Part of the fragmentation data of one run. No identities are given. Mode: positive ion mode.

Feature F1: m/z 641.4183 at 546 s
(638.4669,100)
(637.9655,87)
(638.9670,51)
(639.4692,24)
(173.1509,11)
(629.9550,10)
(638.5419,10)
(365.1292,9)
(429.2890,8)
(309.2750,8)
(301.2139,7)
(629.4542,7)
(174.1552,6)
(115.1101,6)

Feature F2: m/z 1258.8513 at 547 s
(1254.9435,100)
(1255.9489,92)
(1253.9473,85)
(365.1331,61)
(1252.9323,56)
(1256.9489,52)
(454.1305,44)
(409.2400,41)
(1038.2958,41)
(472.0173,39)
(665.5360,39)
(117.0874,38)
(261.1728,36)
(309.1312,36)

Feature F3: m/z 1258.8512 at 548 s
(1254.9500,100)
(1255.9540,81)
(1253.9424,48)
(365.1352,39)
(235.1399,28)
(1256.9708,28)
(393.3536,25)
(748.5356,25)
(563.4532,24)
(620.4525,24)
(631.4852,24)
(946.6248,24)
(1104.7743,24)
(1154.5947,24)

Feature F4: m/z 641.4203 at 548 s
(638.4653,100)
(637.9649,87)
(638.9678,53)
(639.4704,28)
(629.9611,12)
(115.1102,9)
(365.1322,9)
(359.2611,8)
(173.1505,7)
(243.1753,7)
(629.4523,6)
(601.4353,6)
(272.1950,5)
(330.2327,5)

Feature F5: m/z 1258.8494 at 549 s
(1253.9512,100)
(1254.9480,91)
(1256.9357,46)
(365.1299,44)
(1255.9493,39)
(137.0937,38)
(337.2625,37)
(591.4191,30)
(318.1392,29)
(439.2730,28)
(282.9498,27)
(723.4670,27)
(1255.8540,27)
(116.1128,26)

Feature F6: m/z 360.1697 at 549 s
(163.0742,100)
(105.0316,27)
(164.0775,20)
(106.0350,13)

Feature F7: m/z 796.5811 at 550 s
(227.1976,100)
(793.5266,24)
(228.2019,20)
(794.6384,20)
(337.1020,19)
(269.7177,15)
(199.1645,14)
(485.3517,14)
(113.0674,13)
(793.6552,12)
(365.1285,11)
(789.0333,11)
(202.1412,11)
(338.1101,11)

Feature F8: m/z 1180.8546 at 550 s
(309.2774,100)
(310.2773,19)
(365.1284,16)
(337.0949,11)
(411.3626,11)
(132.9860,9)
(645.4564,8)
(335.2949,8)
(107.9679,8)
(121.1012,8)
(217.0807,7)
(540.8114,7)
(97.0634,7)
(107.0917,7)

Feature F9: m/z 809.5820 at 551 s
(365.1327,100)
(283.2636,26)
(366.1326,18)
(173.1511,14)
(337.0971,13)
(807.5261,12)
(807.5859,10)
(201.1753,10)
(233.1986,9)
(191.1654,9)
(371.2406,9)
(115.1122,8)
(181.0818,8)
(627.9473,8)

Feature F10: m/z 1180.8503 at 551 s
(309.2766,100)
(310.2791,17)
(365.1333,6)
(1178.8058,6)
(486.1856,5)
(133.0935,5)
(242.8602,4)
(1120.6033,4)
(299.1779,4)
(337.2765,4)
(441.2621,4)

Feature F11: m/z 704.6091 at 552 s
(365.1331,100)
(366.1395,25)
(702.6215,18)
(269.2458,16)
(309.2785,16)
(283.2592,10)
(163.0743,9)
(343.1529,8)
(284.2617,8)
(702.4957,8)
(105.0317,6)
(270.2521,6)
(310.2822,6)
(503.3972,5)

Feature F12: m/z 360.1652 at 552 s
(163.0739,100)
(105.0329,40)
(164.0771,15)
(219.1801,4)

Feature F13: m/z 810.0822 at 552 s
(365.1329,100)
(283.2611,58)
(366.1399,22)
(173.1542,14)
(337.1078,10)
(284.2635,10)
(805.7031,9)
(521.4123,8)
(367.1437,7)
(777.9808,7)
(163.0771,7)
(233.1807,7)
(255.2261,7)
(315.1650,7)

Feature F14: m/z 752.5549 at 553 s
(227.1985,100)
(365.1344,28)
(750.6459,23)
(748.6631,16)
(228.2016,16)
(283.2605,16)
(270.2405,15)
(337.1239,14)
(366.1452,14)
(337.0926,13)
(749.6732,12)
(227.1276,11)
(274.1175,10)
(165.0943,10)

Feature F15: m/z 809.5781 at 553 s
(365.1354,100)
(283.2631,51)
(366.1410,32)
(117.0891,19)
(115.0746,17)
(133.0824,15)
(175.1309,14)
(806.7071,11)
(806.8364,10)
(101.0939,10)
(227.1995,10)
(337.1034,9)
(125.0648,9)
(165.9281,9)

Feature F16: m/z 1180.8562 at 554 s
(309.2776,100)
(310.2806,45)
(354.3083,9)
(311.2867,9)
(289.1436,7)
(365.1346,7)
(312.3151,6)
(337.1035,6)
(247.2422,6)
(560.4329,6)
(585.4633,6)
(689.9191,6)
(365.1833,6)
(701.4082,6)

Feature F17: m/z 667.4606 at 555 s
(664.5129,100)
(665.0104,78)
(665.5648,36)
(665.5132,28)
(365.1340,18)
(289.2361,11)
(270.2499,11)
(656.5028,11)
(633.5182,10)
(325.1906,9)
(366.1373,9)
(663.4589,8)
(655.9931,8)
(115.1105,7)

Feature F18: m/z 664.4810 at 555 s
(655.9952,100)
(269.7136,62)
(365.1362,59)
(656.9942,55)
(117.0892,53)
(656.4983,52)
(269.2449,45)
(366.1382,41)
(115.1092,38)
(658.9766,29)
(270.2461,29)
(233.1740,28)
(233.0762,24)
(271.2543,24)

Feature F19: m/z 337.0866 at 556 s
(151.1083,100)
(125.9667,90)
(162.1036,83)

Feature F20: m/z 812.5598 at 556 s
(809.6123,100)
(365.1327,82)
(810.1168,68)
(810.6143,37)
(366.1353,24)
(283.2619,19)
(173.1514,14)
(808.6990,13)
(809.6907,12)
(115.1107,11)
(367.1402,11)
(337.1003,11)
(231.1956,9)
(810.0550,8)

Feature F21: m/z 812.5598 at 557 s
(809.6158,100)
(810.1149,95)
(365.1328,93)
(810.6136,69)
(173.1517,26)
(231.1911,24)
(117.0896,20)
(283.2567,19)
(366.1356,16)
(367.1390,13)
(115.1093,13)
(243.2139,12)
(337.1007,11)
(802.1010,10)

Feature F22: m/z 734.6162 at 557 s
(255.2310,100)
(283.2602,58)
(256.2365,30)
(284.2667,22)
(173.1544,22)
(297.2769,19)
(261.1063,18)
(123.0385,15)
(731.5780,15)
(123.0760,13)
(671.2982,13)
(111.1140,12)
(447.2592,12)
(186.1222,12)

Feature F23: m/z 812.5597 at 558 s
(810.1140,100)
(809.6148,76)
(810.6193,65)
(365.1346,44)
(366.1382,17)
(117.0902,14)
(173.1514,13)
(337.1054,9)
(174.1572,8)
(231.1932,8)
(233.1705,8)
(115.1108,8)
(283.2581,8)
(796.6382,6)

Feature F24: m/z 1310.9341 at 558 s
(411.3629,100)
(157.1181,92)
(833.5627,92)
(233.9801,89)
(391.1688,81)
(727.6661,81)
(115.0784,77)
(117.0897,77)
(269.1174,77)
(309.2938,77)
(366.1300,77)
(402.2483,77)
(446.2008,77)
(740.6107,77)

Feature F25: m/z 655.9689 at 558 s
(337.1055,100)
(338.1055,98)
(653.5342,83)
(310.2756,75)
(379.2503,68)
(401.2309,68)
(327.7488,65)
(115.1082,61)
(231.1930,61)
(173.1532,59)
(309.2746,59)
(291.2130,58)
(286.2705,48)
(653.4519,48)

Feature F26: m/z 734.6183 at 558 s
(255.2295,100)
(283.2598,25)
(256.2336,19)
(284.2656,14)
(175.1337,14)
(733.1091,14)
(338.1017,12)
(302.8211,11)
(311.2940,11)
(147.1150,10)
(309.2832,9)
(615.7231,9)
(470.8395,9)
(687.5607,9)

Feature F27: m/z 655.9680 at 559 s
(173.1522,100)
(338.1110,71)
(269.7191,57)
(115.1097,52)
(298.7401,46)
(653.5167,38)
(231.1930,37)
(401.2314,37)
(301.7148,36)
(309.2754,31)
(214.1497,29)
(291.2183,28)
(337.1053,28)
(365.1313,28)

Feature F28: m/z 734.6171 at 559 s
(255.2292,100)
(283.2627,31)
(731.5201,18)
(256.2324,17)
(311.2924,13)
(669.4631,11)
(305.1503,9)
(732.3553,9)
(589.5447,9)
(234.1686,9)
(147.1173,8)
(397.3704,8)
(269.2432,8)
(357.0190,8)

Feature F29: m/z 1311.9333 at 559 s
(115.1120,100)
(117.0898,73)
(157.1231,68)
(494.2907,68)
(277.9192,65)
(404.2483,65)
(589.4964,65)
(630.4321,65)
(366.1442,62)
(173.2182,59)
(341.0558,59)
(721.3671,59)
(251.1281,57)
(291.0059,57)

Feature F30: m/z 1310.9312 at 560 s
(1308.9487,100)
(1252.1707,83)
(115.1091,80)
(337.1137,77)
(117.0875,74)
(267.1601,74)
(566.4248,74)
(712.0988,69)
(173.1493,66)
(209.1915,66)
(517.4376,66)
(665.5095,66)
(97.0993,63)
(309.2720,63)

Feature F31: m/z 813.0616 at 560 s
(810.1156,100)
(809.6135,99)
(810.6145,82)
(365.1324,48)
(811.1166,38)
(173.1502,27)
(115.1106,19)
(117.0892,19)
(366.1349,15)
(231.1912,13)
(499.3321,13)
(283.2599,12)
(175.1270,11)
(233.1750,10)

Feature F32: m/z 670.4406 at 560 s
(667.4889,100)
(666.9854,76)
(667.9877,52)
(668.4919,12)
(658.9677,7)

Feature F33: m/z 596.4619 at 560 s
(295.1891,100)
(594.5112,40)
(593.5082,39)
(365.1315,18)
(411.3607,18)
(296.1906,18)
(259.1676,17)
(277.1800,15)
(167.1045,10)
(169.0855,9)
(147.0808,9)
(261.1735,9)
(133.1004,7)
(141.0816,7)

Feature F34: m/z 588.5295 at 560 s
(283.2607,100)
(255.2280,56)
(284.2657,43)
(269.2463,35)
(297.2776,18)
(256.2309,15)
(241.2143,14)
(333.3010,13)
(285.2662,12)
(390.3267,12)
(551.4685,10)
(171.0944,9)
(242.1574,9)
(133.0683,9)

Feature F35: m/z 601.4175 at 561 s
(411.3597,100)
(412.3638,35)
(365.1319,34)
(317.1711,12)
(269.2457,10)
(366.1324,10)
(261.1087,9)
(255.2339,9)
(413.3680,8)
(599.4312,7)
(277.1716,7)
(267.2265,6)
(283.2617,6)
(297.1971,6)

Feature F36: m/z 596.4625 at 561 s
(411.3611,100)
(295.1871,64)
(593.5121,27)
(296.1902,25)
(594.5137,23)
(277.1779,23)
(125.0929,21)
(195.1000,19)
(163.0720,13)
(139.1104,12)
(312.2092,12)
(157.0957,11)
(145.0992,11)
(279.1897,10)

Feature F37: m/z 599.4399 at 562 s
(411.3598,100)
(412.3627,34)
(295.1867,18)
(413.3729,11)
(365.1313,7)
(277.1755,7)
(163.0716,5)
(296.1951,5)
(259.1640,5)
(281.2455,5)
(297.2762,5)
(195.1001,4)
(397.3844,4)
(168.1066,4)

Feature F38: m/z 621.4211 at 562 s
(227.1999,100)
(619.5196,56)
(228.1989,37)
(173.1509,26)
(231.1937,25)
(305.2101,23)
(235.1641,17)
(572.4266,17)
(163.0770,16)
(417.2906,16)
(159.1404,15)
(243.1724,15)
(311.2403,15)
(213.1022,15)

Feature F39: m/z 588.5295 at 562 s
(283.2590,100)
(255.2303,56)
(269.2454,36)
(571.5277,26)
(284.2635,24)
(572.5265,18)
(298.2807,15)
(389.3149,15)
(241.2149,15)
(573.5286,8)
(311.2649,7)
(242.2256,7)
(159.1103,6)
(256.2309,6)

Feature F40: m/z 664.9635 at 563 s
(173.1521,100)
(115.1107,73)
(214.1523,46)
(231.1915,45)
(117.0891,45)
(233.1732,36)
(656.4968,34)
(298.7380,30)
(243.1733,27)
(272.1943,26)
(174.1525,23)
(185.1322,23)
(463.3623,23)
(270.2219,21)

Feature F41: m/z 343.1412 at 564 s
(163.0728,100)
(105.0316,43)
(341.2645,15)
(81.0384,12)
(223.1682,10)
(214.1084,9)
(311.2118,8)
(147.0759,8)
(164.0810,7)
(341.1722,6)

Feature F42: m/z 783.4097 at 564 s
(337.1021,100)
(338.1038,31)
(365.1299,15)
(366.1304,5)
(369.2740,5)
(780.6617,5)
(767.5610,4)

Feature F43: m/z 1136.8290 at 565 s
(309.2749,100)
(310.2802,50)
(311.2877,9)
(337.1046,8)
(1133.7401,7)
(115.1121,6)
(215.0491,6)
(149.1301,5)
(307.2595,5)
(659.4911,5)
(123.0449,5)
(261.1402,5)
(366.1364,5)
(399.3096,5)

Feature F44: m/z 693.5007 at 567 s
(691.5814,100)
(690.6258,67)
(255.2314,66)
(115.1106,64)
(365.1320,50)
(173.1510,48)
(685.5092,43)
(231.1902,41)
(685.0157,41)
(687.4971,40)
(261.1107,38)
(395.2437,38)
(691.4853,34)
(381.1078,32)

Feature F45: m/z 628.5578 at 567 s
(281.2456,100)
(283.2609,46)
(611.5570,30)
(612.5616,29)
(282.2516,24)
(545.4113,20)
(345.2004,18)
(309.2736,16)
(109.0969,14)
(262.2245,13)
(237.2236,12)
(593.4849,12)
(295.2624,12)
(107.9622,11)

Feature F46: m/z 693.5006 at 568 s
(685.5110,100)
(173.1534,71)
(690.6217,69)
(255.2287,69)
(691.6278,57)
(687.9915,45)
(351.2090,44)
(283.2578,42)
(685.0131,41)
(691.5211,37)
(686.0178,36)
(691.5930,35)
(676.6755,34)
(379.1439,32)

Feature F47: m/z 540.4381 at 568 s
(211.1297,100)
(193.1193,29)
(261.1065,17)
(99.0437,14)
(283.2639,13)
(175.1085,12)
(365.1292,12)
(215.1484,11)
(540.4374,10)
(134.1046,10)
(173.1550,10)
(301.2758,10)
(157.0951,9)
(166.9845,9)

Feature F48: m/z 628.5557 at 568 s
(281.2461,100)
(282.2468,28)
(283.2594,23)
(611.5558,20)
(613.5641,16)
(626.4824,15)
(219.2063,14)
(357.3356,13)
(213.1844,13)
(423.3943,12)
(612.5715,11)
(115.1100,10)
(121.1119,10)
(278.2336,10)

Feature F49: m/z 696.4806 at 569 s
(694.0319,100)
(693.5297,95)
(694.5341,59)
(685.5186,21)
(173.1513,14)
(685.0150,12)
(381.1096,9)
(231.1894,8)
(117.0910,8)
(115.1091,7)
(233.1739,5)
(298.7380,5)
(309.2747,5)
(269.7124,5)

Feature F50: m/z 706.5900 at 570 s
(365.1345,100)
(366.1366,29)
(283.2612,10)
(309.2765,5)
(367.1409,4)

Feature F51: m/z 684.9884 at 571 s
(231.1934,100)
(173.1519,78)
(269.7195,64)
(115.1106,49)
(298.7449,45)
(365.1322,43)
(401.2314,43)
(356.7823,39)
(327.7571,38)
(337.1046,36)
(233.1739,35)
(366.1360,35)
(682.5695,34)
(681.5236,34)

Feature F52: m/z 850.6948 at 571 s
(283.2603,100)
(284.2645,35)
(365.1318,13)
(95.0834,13)
(848.7294,13)
(307.2639,12)
(815.0752,12)
(167.1157,11)
(310.6935,10)
(113.0863,9)
(99.0438,9)
(199.1642,9)
(211.0824,9)
(243.2231,9)

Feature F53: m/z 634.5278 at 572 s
(283.2604,100)
(632.5767,45)
(255.2319,37)
(365.1367,33)
(337.1035,28)
(338.1024,20)
(267.1571,19)
(284.2627,19)
(631.4700,19)
(199.1660,18)
(363.2492,17)
(382.2503,16)
(227.1978,15)
(107.0854,15)

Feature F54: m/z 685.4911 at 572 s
(173.1512,100)
(231.1906,89)
(115.1087,75)
(327.7557,62)
(269.7196,58)
(301.2150,58)
(298.7337,55)
(366.1342,48)
(683.5535,43)
(117.0900,39)
(681.5046,38)
(682.8375,37)
(289.2341,36)
(677.8445,35)

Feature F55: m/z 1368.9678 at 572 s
(173.1485,100)
(286.0073,52)
(847.5612,52)
(733.5591,50)
(117.0700,48)
(389.2942,48)
(299.0642,46)
(723.5990,46)
(117.0917,44)
(168.0755,44)
(243.9520,44)
(411.2850,44)
(547.4372,44)
(669.4413,44)

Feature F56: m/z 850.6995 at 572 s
(283.2606,100)
(284.2637,76)
(365.1344,23)
(848.5904,17)
(307.2682,15)
(366.1377,14)
(698.4743,13)
(321.2311,13)
(847.7119,12)
(848.7045,12)
(203.1823,11)
(281.2541,11)
(241.2194,11)
(399.3415,10)

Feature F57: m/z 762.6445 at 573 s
(283.2600,100)
(284.2641,31)
(337.1002,20)
(698.4952,12)
(233.1712,12)
(759.5643,12)
(365.1320,11)
(339.2362,9)
(307.2571,9)
(548.9733,9)
(133.0797,8)
(137.0607,8)
(167.1078,8)
(760.5468,8)

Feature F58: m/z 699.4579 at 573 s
(696.5072,100)
(696.0052,71)
(697.0101,46)
(697.5090,19)
(309.2756,12)
(173.1510,7)
(163.0727,5)
(687.9891,5)

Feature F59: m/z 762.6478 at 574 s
(283.2606,100)
(284.2652,12)
(307.2628,8)
(365.1292,8)
(141.1118,7)
(366.1278,6)
(759.6280,6)
(262.1987,5)
(265.1526,5)
(590.4644,5)
(261.1149,5)
(281.2498,5)
(330.2413,5)
(748.6387,5)

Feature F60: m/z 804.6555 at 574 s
(281.2448,100)
(337.1000,62)
(283.2640,59)
(231.1888,44)
(269.7209,43)
(213.1858,42)
(135.1151,40)
(173.1506,38)
(698.4987,35)
(365.1314,33)
(801.5861,30)
(175.1282,29)
(802.0838,29)
(95.0505,27)

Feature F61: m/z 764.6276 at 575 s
(283.2609,100)
(762.6789,32)
(284.2635,14)
(307.2602,12)
(365.1273,8)
(173.1579,8)
(503.3174,7)
(340.9307,6)
(727.6063,6)
(284.8658,6)
(157.1055,5)
(273.1832,5)
(201.1699,5)
(761.5690,5)

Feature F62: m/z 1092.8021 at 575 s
(309.2766,100)
(310.2786,15)
(365.1259,8)
(311.2918,8)
(97.1005,6)
(221.2216,6)
(115.1081,6)
(497.3539,6)
(118.9687,6)
(309.1257,6)
(321.3279,6)
(113.0589,5)
(253.2180,5)
(1044.8279,5)

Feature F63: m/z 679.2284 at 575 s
(365.1341,100)
(337.1029,57)
(366.1377,18)
(338.1070,12)
(283.2590,10)
(676.6047,6)
(367.1410,5)

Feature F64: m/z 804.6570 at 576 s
(281.2465,100)
(283.2592,76)
(801.6049,35)
(337.1039,35)
(802.5897,27)
(365.1317,25)
(173.1499,24)
(298.7423,23)
(351.1635,22)
(181.1995,21)
(802.5649,21)
(231.1810,20)
(395.3669,20)
(536.3718,20)

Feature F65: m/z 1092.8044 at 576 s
(309.2766,100)
(310.2812,20)
(365.1348,8)
(1089.8374,8)
(311.2791,6)
(107.9595,5)
(203.1767,5)
(1089.5085,5)
(123.1178,5)
(191.0693,5)
(253.2145,5)
(295.2739,5)
(99.0437,5)
(349.2066,5)

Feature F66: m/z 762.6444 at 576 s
(283.2593,100)
(284.2631,23)
(760.5373,14)
(760.6661,13)
(309.2775,10)
(365.1342,9)
(759.5706,8)
(366.1371,8)
(307.2645,7)
(475.3097,7)
(698.4963,7)
(175.1298,6)
(446.2838,6)
(301.2257,5)

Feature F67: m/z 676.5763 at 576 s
(365.1331,100)
(337.1031,49)
(366.1378,24)
(283.2628,14)
(309.2746,8)
(673.4951,8)
(338.1054,7)
(674.5180,6)
(163.0745,6)
(269.7181,5)
(255.2306,5)
(282.2562,5)
(241.2154,4)
(175.1280,4)

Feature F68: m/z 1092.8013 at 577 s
(309.2778,100)
(310.2799,26)
(311.2859,7)
(307.2617,6)
(1089.8151,6)
(1090.8331,6)
(757.5047,6)
(273.2587,5)
(1040.6160,5)
(1076.8219,5)
(694.5894,5)
(715.4301,5)
(345.1616,4)
(803.1180,4)

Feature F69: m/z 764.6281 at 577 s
(283.2599,100)
(762.6792,24)
(284.2664,15)
(760.6657,9)
(761.6652,9)
(310.2752,8)
(545.4091,7)
(337.1017,6)
(761.5859,6)
(365.1317,6)
(141.1149,5)
(317.2212,4)

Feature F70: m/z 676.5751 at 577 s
(365.1336,100)
(337.1020,57)
(366.1377,24)
(283.2594,9)
(309.2782,9)
(105.0325,8)
(282.2410,7)
(255.2305,6)
(674.4972,6)
(175.1300,6)
(241.2150,6)
(338.1091,6)
(163.0731,5)
(281.2419,5)

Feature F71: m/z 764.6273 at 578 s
(283.2606,100)
(762.6744,46)
(284.2635,25)
(309.2768,11)
(761.6667,11)
(760.6660,10)
(231.1892,8)
(307.2531,7)
(326.3117,6)
(521.4009,6)
(511.3783,6)
(99.0399,5)
(270.2208,5)
(125.1337,5)

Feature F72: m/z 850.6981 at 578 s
(283.2631,100)
(833.6885,15)
(848.6885,14)
(847.1522,13)
(284.2645,13)
(319.9716,11)
(339.1271,11)
(107.0820,10)
(261.7163,10)
(275.1255,9)
(388.2015,9)
(799.9216,9)
(117.0853,9)
(292.8912,9)

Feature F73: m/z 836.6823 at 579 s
(834.7014,100)
(309.2771,41)
(269.2457,38)
(270.2501,26)
(833.7219,21)
(298.7373,18)
(117.0933,17)
(310.2805,17)
(270.2140,16)
(95.0854,15)
(337.1018,14)
(835.1234,12)
(227.1949,12)
(581.4141,11)

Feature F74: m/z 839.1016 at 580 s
(836.7153,100)
(269.2465,81)
(835.7095,60)
(227.1976,42)
(311.2932,38)
(309.2792,37)
(836.6245,34)
(310.2799,27)
(175.1368,25)
(337.1032,24)
(270.2492,23)
(835.5587,23)
(228.2002,22)
(115.1100,21)

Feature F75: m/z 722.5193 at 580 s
(283.2590,100)
(720.6406,72)
(381.1096,66)
(284.2643,57)
(265.1429,33)
(718.6075,32)
(719.6167,29)
(720.5450,26)
(715.5309,24)
(337.1043,23)
(719.4814,23)
(135.1174,22)
(718.6468,22)
(606.5313,21)

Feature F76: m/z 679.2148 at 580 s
(365.1345,100)
(337.1015,62)
(366.1367,39)
(283.2570,15)
(338.1060,14)
(676.6067,7)
(677.6007,6)
(367.1382,5)
(173.1513,5)

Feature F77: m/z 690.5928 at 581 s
(255.2295,100)
(283.2614,61)
(256.2318,55)
(269.7152,26)
(297.2763,24)
(284.2614,18)
(105.0665,17)
(567.3058,13)
(365.1397,12)
(687.4345,12)
(688.5348,12)
(199.1278,12)
(349.1956,12)
(150.9812,11)

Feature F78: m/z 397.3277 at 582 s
(395.3591,100)
(143.0867,97)
(183.1021,69)
(299.1562,59)
(95.0834,56)
(170.9958,56)
(195.1222,56)
(265.1786,54)
(330.3229,54)
(141.1078,51)
(162.1365,51)
(337.1099,51)
(107.0464,49)
(134.0863,49)

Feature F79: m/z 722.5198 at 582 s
(283.2614,100)
(173.1525,96)
(381.1048,90)
(720.6343,70)
(115.1083,64)
(714.0417,54)
(715.0482,47)
(117.0881,46)
(365.1325,37)
(261.1046,35)
(231.1936,33)
(720.5309,32)
(719.5514,32)
(718.6266,31)

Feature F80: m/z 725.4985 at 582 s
(723.0528,100)
(722.5494,81)
(723.5533,61)
(173.1518,17)
(714.0359,16)
(115.1078,12)
(714.5376,11)
(715.0377,10)
(117.0901,10)
(365.1306,10)
(175.1315,8)
(289.2347,8)
(231.1943,7)
(233.1696,6)

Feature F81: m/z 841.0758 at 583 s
(838.6335,100)
(839.1342,77)
(115.1091,28)
(838.2628,19)
(227.1971,18)
(837.7218,17)
(837.6605,16)
(365.1369,14)
(117.0878,14)
(269.2462,14)
(173.1496,13)
(175.1302,13)
(297.0946,13)
(662.6142,13)

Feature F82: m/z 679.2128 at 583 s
(365.1339,100)
(337.1018,54)
(366.1363,33)
(338.1059,17)
(283.2623,13)
(677.6050,5)
(367.1436,5)
(361.2326,4)

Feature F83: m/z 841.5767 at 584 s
(838.6382,100)
(839.1343,88)
(839.6418,59)
(173.1523,15)
(366.1474,15)
(231.1939,12)
(365.1355,11)
(337.1061,11)
(227.1977,10)
(115.1122,8)
(228.2136,8)
(543.3809,8)
(488.3199,7)
(430.2901,7)

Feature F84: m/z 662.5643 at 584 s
(283.2630,100)
(269.2473,33)
(284.2659,31)
(660.6107,30)
(365.1362,28)
(227.1986,25)
(270.2472,16)
(659.5679,16)
(658.5937,15)
(311.2974,14)
(255.2308,13)
(123.1181,13)
(310.2827,13)
(337.0978,13)

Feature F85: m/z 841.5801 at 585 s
(839.1355,100)
(838.6339,84)
(839.6412,58)
(173.1519,19)
(365.1307,14)
(227.1957,11)
(117.0893,11)
(233.1761,10)
(337.0978,9)
(837.6235,8)
(231.1976,8)
(115.1101,8)
(272.1982,7)
(839.9222,7)

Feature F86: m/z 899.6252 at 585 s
(897.1779,100)
(896.6791,94)
(897.6808,74)
(173.1535,42)
(587.5536,36)
(115.0743,22)
(559.4258,17)
(365.1329,17)
(231.1951,14)
(284.2631,14)
(117.0924,13)
(214.1554,13)
(115.1103,11)
(175.1345,11)

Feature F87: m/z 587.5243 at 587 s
(283.2606,100)
(389.3203,33)
(365.1370,25)
(284.2616,18)
(585.4989,14)
(549.4445,13)
(550.3846,12)
(277.9180,12)
(550.4500,12)
(552.4575,12)
(215.1654,11)
(300.2648,11)
(571.5290,11)
(585.4093,11)

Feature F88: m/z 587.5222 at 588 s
(283.2609,100)
(284.2636,54)
(571.5161,39)
(572.5125,27)
(584.4288,27)
(188.1658,26)
(397.3848,26)
(239.1958,22)
(389.3248,20)
(585.4247,18)
(454.8493,17)
(227.1984,17)
(411.3486,17)
(365.1267,16)

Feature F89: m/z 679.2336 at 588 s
(365.1330,100)
(337.1008,63)
(366.1366,35)
(283.2597,13)
(338.1051,12)
(367.1393,9)
(361.2337,9)
(677.5695,6)
(676.6040,6)
(339.1046,5)
(676.5322,5)

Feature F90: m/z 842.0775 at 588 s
(839.1340,100)
(838.6310,45)
(839.6323,39)
(840.1408,36)
(115.1092,20)
(173.1491,15)
(365.1364,12)
(371.2375,7)
(830.6183,7)
(116.1116,6)
(233.1707,5)
(337.1002,5)
(231.1926,5)
(255.1505,5)

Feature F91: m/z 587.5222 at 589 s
(283.2605,100)
(389.3234,25)
(284.2653,24)
(365.1358,23)
(281.2357,18)
(398.3774,18)
(585.4473,16)
(518.4639,13)
(571.5254,13)
(129.0577,12)
(157.1175,12)
(243.9402,12)
(296.2683,12)
(313.2878,12)

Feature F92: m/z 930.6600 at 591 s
(587.5464,100)
(588.5482,30)
(927.7088,15)
(365.1344,14)
(589.5571,14)
(366.1303,13)
(337.0978,12)
(928.7352,12)
(793.6065,11)
(413.2632,10)
(350.9362,10)
(919.7494,10)
(159.0976,9)
(214.2191,9)

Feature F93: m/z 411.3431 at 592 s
(276.2740,100)
(150.0982,63)
(189.1250,63)
(365.1295,63)
(347.1034,61)
(377.2755,61)
(107.0454,59)
(273.2520,59)
(274.0940,59)
(179.1767,56)
(214.9882,56)
(328.9059,56)
(123.9377,54)
(149.0915,54)

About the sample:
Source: Homo sapiens
MS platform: maXis
Study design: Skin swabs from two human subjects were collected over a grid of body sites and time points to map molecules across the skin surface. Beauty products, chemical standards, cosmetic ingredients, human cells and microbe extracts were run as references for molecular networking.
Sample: material: skin swab
Data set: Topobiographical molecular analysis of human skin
